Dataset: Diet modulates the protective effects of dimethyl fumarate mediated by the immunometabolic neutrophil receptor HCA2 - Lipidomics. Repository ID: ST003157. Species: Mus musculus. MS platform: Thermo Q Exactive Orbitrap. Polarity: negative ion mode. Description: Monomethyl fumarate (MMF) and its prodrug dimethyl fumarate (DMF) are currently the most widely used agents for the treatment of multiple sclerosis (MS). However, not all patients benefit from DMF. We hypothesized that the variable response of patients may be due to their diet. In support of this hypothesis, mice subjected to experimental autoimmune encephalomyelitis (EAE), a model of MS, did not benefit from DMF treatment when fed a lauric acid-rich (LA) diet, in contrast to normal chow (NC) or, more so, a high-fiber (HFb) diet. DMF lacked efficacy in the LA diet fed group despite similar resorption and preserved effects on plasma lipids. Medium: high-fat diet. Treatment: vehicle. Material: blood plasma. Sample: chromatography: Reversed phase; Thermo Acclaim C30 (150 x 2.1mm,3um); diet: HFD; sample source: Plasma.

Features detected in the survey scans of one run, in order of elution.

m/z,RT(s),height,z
686.426,1977,2.1e5,-
670.732,1984,4.3e4,-
789.526,1989,3.9e4,-
760.491,1993,9.8e4,-
1071.822,2014,3.7e4,-
788.523,2039,7.3e4,-
734.458,2039,5.5e4,-
733.463,2055,6.1e4,-
844.585,2055,5.3e4,-
798.552,2056,7.2e4,-
728.510,2056,5.4e4,-
826.583,2057,6.3e4,-
690.449,2057,6.2e4,-
854.614,2057,5.3e4,-
725.853,2057,5.0e4,-
672.446,2057,4.8e4,1
684.747,2057,4.0e4,-
743.492,2064,6.4e4,-
676.397,2125,2.4e5,-
678.395,2125,9.3e4,-
705.431,2125,8.4e4,-
706.427,2125,7.9e4,-
816.554,2125,5.3e4,-
978.759,2145,3.7e4,-
718.481,2150,4.0e4,1
702.877,2157,4.1e4,-
634.889,2157,3.8e4,-
566.901,2157,3.7e4,-
753.854,2167,3.8e4,-
648.366,2192,1.5e5,-
658.395,2192,1.3e5,-
732.460,2192,1.2e5,-
742.489,2192,1.2e5,-
715.460,2192,9.1e4,-
700.478,2192,8.1e4,-
650.363,2192,5.2e4,-
956.869,2202,9.3e4,-
738.889,2203,6.3e5,1
602.914,2203,6.1e5,1
1064.811,2203,6.1e5,1
806.877,2203,5.4e5,1
670.902,2203,5.3e5,1
1010.840,2203,4.7e5,1
874.864,2203,4.5e5,1
942.852,2203,4.5e5,1
1132.798,2203,4.4e5,1
1078.827,2203,4.3e5,-
534.927,2203,3.9e5,-
1200.786,2203,3.5e5,1
1146.815,2203,3.1e5,1
1282.789,2203,3.1e5,1
1268.772,2203,2.7e5,1
1336.761,2203,2.4e5,-
1350.777,2203,2.3e5,1
1214.801,2203,2.2e5,-
1003.831,2203,2.1e5,-
969.837,2203,2.0e5,-
962.830,2203,2.0e5,-
1486.752,2203,2.0e5,-
1139.807,2203,2.0e5,-
1071.819,2203,1.9e5,-
935.845,2203,1.8e5,-
1418.765,2203,1.8e5,-
1037.827,2203,1.8e5,-
557.834,2203,1.8e5,-
420.841,2203,1.7e5,-
1404.746,2203,1.7e5,-
1105.814,2203,1.7e5,1
1098.805,2203,1.6e5,-
384.935,2203,1.6e5,-
1309.777,2203,1.6e5,-
826.855,2203,1.6e5,-
731.882,2203,1.5e5,-
894.842,2203,1.5e5,-
1044.834,2203,1.5e5,-
799.870,2203,1.5e5,-
1030.818,2203,1.4e5,-
1173.801,2203,1.4e5,-
758.867,2203,1.4e5,-
1241.787,2203,1.4e5,2
820.893,2203,1.4e5,-
867.856,2203,1.4e5,-
1472.735,2203,1.3e5,-
833.863,2203,1.3e5,-
1234.779,2203,1.3e5,-
765.875,2203,1.3e5,-
901.851,2203,1.2e5,-
976.846,2203,1.2e5,-
752.906,2203,1.1e5,-
888.882,2203,1.1e5,-
616.930,2203,1.1e5,-
1540.721,2203,1.1e5,-
1554.735,2203,1.1e5,1
1465.969,2203,1.0e5,-
1024.858,2203,9.4e4,-
779.827,2203,9.3e4,-
690.880,2203,9.0e4,-
1106.312,2203,9.0e4,2
1608.711,2203,8.9e4,-
1166.793,2203,8.9e4,-
1092.842,2203,8.7e4,-
1065.314,2203,8.4e4,2
793.359,2203,8.3e4,-
908.859,2203,8.0e4,-
1665.958,2203,8.0e4,-
1565.960,2203,7.7e4,-
929.335,2203,7.6e4,2
1302.764,2203,7.4e4,-
1112.819,2203,7.2e4,-
643.852,2203,7.2e4,-
1160.830,2203,7.0e4,-
1377.762,2203,7.0e4,1
847.814,2203,6.8e4,-
840.870,2203,5.9e4,-
706.810,2203,5.7e4,-
697.887,2203,5.5e4,-
1228.816,2203,5.2e4,-
772.882,2203,4.6e4,-
1026.812,2203,4.5e4,-
1346.753,2203,4.2e4,-
503.882,2203,4.2e4,-
1296.801,2203,4.0e4,-
895.342,2203,3.9e4,-
1274.760,2203,3.7e4,-
452.923,2207,4.0e5,-
383.982,2207,2.9e5,1
352.853,2207,2.7e5,-
571.849,2207,2.7e5,-
458.001,2207,2.2e5,-
366.869,2207,2.0e5,-
551.785,2207,1.9e5,-
537.769,2207,1.6e5,-
483.797,2207,1.6e5,-
1207.796,2207,1.4e5,-
434.856,2207,1.3e5,-
532.020,2207,1.3e5,1
553.839,2207,1.2e5,-
585.865,2207,1.2e5,-
366.906,2207,9.7e4,-
1099.303,2207,7.7e4,-
1038.817,2207,6.0e4,-
606.040,2207,5.7e4,-
740.848,2207,5.3e4,-
516.796,2207,4.7e4,-
736.830,2207,4.5e4,-
380.885,2207,4.4e4,-
600.856,2207,4.2e4,-
1104.797,2207,4.0e4,-
380.921,2207,3.9e4,-
668.843,2207,3.8e4,-
830.839,2209,2.0e5,-
762.851,2209,1.9e5,-
558.888,2209,1.4e5,-
966.815,2209,1.3e5,-
329.031,2209,1.0e5,-
912.843,2209,8.7e4,-
560.904,2209,7.9e4,-
1034.805,2209,7.5e4,-
698.875,2209,7.1e4,-
492.916,2209,7.1e4,-
970.826,2209,7.0e4,-
766.862,2209,6.9e4,-
980.832,2209,6.2e4,-
902.840,2209,5.2e4,-
782.916,2209,4.6e4,-
628.892,2209,4.4e4,-
694.864,2210,1.8e5,-
626.876,2210,1.8e5,-
898.827,2210,1.4e5,-
834.852,2210,6.2e4,-
498.785,2212,1.3e5,-
469.782,2212,1.3e5,-
512.801,2212,1.2e5,-
688.742,2212,5.6e4,-
497.813,2212,5.2e4,-
916.855,2212,3.7e4,-
500.785,2213,1.5e5,-
514.801,2213,1.3e5,-
394.891,2213,6.6e4,-
526.817,2213,4.8e4,-
528.817,2213,4.5e4,-
630.888,2215,6.2e4,-
650.872,2217,4.2e4,-
718.860,2217,3.8e4,-
469.784,2222,1.6e5,-
483.800,2222,1.4e5,-
352.855,2222,7.0e4,-
483.800,2245,1.8e5,-
352.855,2245,8.9e4,-
465.789,2245,5.2e4,-
479.805,2245,4.2e4,-
670.735,2254,4.2e4,1
